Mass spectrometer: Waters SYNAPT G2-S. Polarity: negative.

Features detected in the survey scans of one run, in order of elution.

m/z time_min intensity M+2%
224.963 1.52 1.5e3 -
330.077 1.52 1.3e3 -
145.098 1.52 1.2e3 -
248.023 1.52 9.2e2 -
107.050 1.52 5.0e2 -
183.023 1.52 3.7e2 -
120.012 1.53 3.9e3 -
203.997 1.53 3.6e3 -
192.981 1.53 2.6e3 -
454.194 1.53 1.8e3 -
208.988 1.53 8.6e2 -
476.123 1.53 5.7e2 -
387.153 1.53 4.3e2 -
165.019 1.53 3.9e2 -
297.119 1.55 4.0e3 -
171.066 1.55 1.9e3 -
287.090 1.55 1.2e3 -
435.079 1.55 1.2e3 -
266.034 1.55 8.7e2 -
331.098 1.55 8.3e2 -
191.056 1.55 8.2e2 -
300.120 1.55 5.1e2 -
307.051 1.55 4.7e2 -
274.129 1.55 3.7e2 -
309.119 1.57 3.8e3 -
172.061 1.57 1.9e3 -
440.084 1.57 1.2e3 -
470.094 1.57 1.1e3 -
243.050 1.57 9.5e2 -
262.004 1.57 4.0e2 -
125.061 1.57 2.6e2 -
220.976 1.59 3.2e3 -
128.072 1.59 7.2e2 -
290.033 1.59 3.2e2 -
278.034 1.59 3.2e2 -
348.086 1.59 3.0e2 -
560.058 1.59 2.7e2 -
301.997 1.60 4.1e3 -
160.061 1.60 3.8e3 -
244.082 1.60 3.5e3 -
158.082 1.60 2.5e3 -
184.061 1.60 2.3e3 -
116.071 1.60 1.6e3 -
124.006 1.60 1.5e3 -
427.134 1.60 1.2e3 -
260.076 1.60 8.6e2 -
141.019 1.60 8.5e2 -
410.070 1.60 6.0e2 -
341.108 1.60 5.4e2 -
363.089 1.60 2.4e2 -
211.072 1.62 3.8e3 -
258.008 1.62 3.8e3 -
267.073 1.62 3.1e3 -
452.083 1.62 2.3e3 -
241.119 1.62 2.0e3 -
418.126 1.62 1.5e3 -
232.082 1.62 1.2e3 -
178.053 1.62 1.2e3 -
239.067 1.62 1.1e3 -
360.093 1.62 1.0e3 -
191.092 1.62 7.9e2 -
239.998 1.62 7.4e2 -
127.040 1.62 7.2e2 -
216.032 1.62 6.4e2 -
291.018 1.64 3.1e3 -
302.081 1.64 2.4e3 -
213.088 1.64 2.0e3 -
320.091 1.64 1.9e3 -
241.047 1.64 1.7e3 -
311.125 1.64 1.3e3 -
335.099 1.64 1.0e3 -
234.992 1.64 8.7e2 -
379.034 1.64 7.0e2 -
512.065 1.64 6.3e2 -
306.047 1.64 6.1e2 -
291.072 1.64 5.9e2 -
203.056 1.64 5.5e2 -
341.050 1.64 5.4e2 -
179.055 1.64 4.7e2 -
393.096 1.64 4.3e2 -
435.079 1.65 4.4e3 -
250.075 1.65 3.2e3 -
143.035 1.65 2.6e3 -
309.011 1.65 2.1e3 -
245.061 1.65 1.8e3 -
216.087 1.65 1.7e3 -
121.030 1.65 1.6e3 -
339.069 1.65 1.6e3 -
413.167 1.65 1.5e3 -
213.040 1.65 1.5e3 -
484.110 1.65 1.4e3 -
505.121 1.65 1.3e3 -
120.012 1.65 1.2e3 -
329.052 1.65 1.1e3 -
275.023 1.65 1.1e3 -
414.107 1.65 9.7e2 -
279.016 1.65 9.4e2 -
200.056 1.65 8.1e2 -
247.082 1.65 4.6e2 -
196.061 1.65 4.4e2 -
